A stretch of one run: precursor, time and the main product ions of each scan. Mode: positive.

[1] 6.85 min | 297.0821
90.978	100
158.193	11
180.072	6
182.895	6
184.890	11
186.223	6
210.096	7
226.951	12
279.111	9
283.028	10

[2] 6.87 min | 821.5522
86.095	14
90.976	21
158.966	12
184.073	24
185.077	11
200.949	12
226.954	26
642.584	18
766.554	14
821.551	100

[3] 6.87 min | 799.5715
184.073	100
226.951	18
320.865	9
326.898	7
336.929	14
355.265	53
356.267	20
373.275	9
374.277	9
388.849	7

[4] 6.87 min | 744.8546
90.980	6
184.077	11
200.952	100
226.951	20
304.886	8
336.926	51
404.918	18
501.174	6
558.059	6
562.828	6

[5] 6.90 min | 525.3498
104.107	8
252.875	12
256.959	8
283.267	11
320.859	9
455.247	9
475.390	10
522.591	11
523.592	9
525.349	100

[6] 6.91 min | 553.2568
90.978	5
158.966	8
216.925	6
226.951	5
298.346	6
419.178	7
437.263	5
550.624	13
551.630	15
553.254	100

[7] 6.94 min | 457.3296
90.977	20
107.087	14
179.971	10
181.132	10
184.890	40
207.157	12
217.168	11
325.213	11
455.454	11
457.327	100

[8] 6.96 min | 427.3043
90.977	86
107.090	7
158.964	52
184.894	11
220.930	8
226.950	34
386.288	8
425.184	7
425.288	52
427.303	100

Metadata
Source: Enterococcus faecium
Instrument: maXis
Material: bacterial culture
Strain: Enterococcus faecium TX0133a04
Method: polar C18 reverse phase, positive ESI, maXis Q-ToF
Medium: fecal culture medium with bile salts
Extract: methanol
Time: 72 h anaerobic incubation
Data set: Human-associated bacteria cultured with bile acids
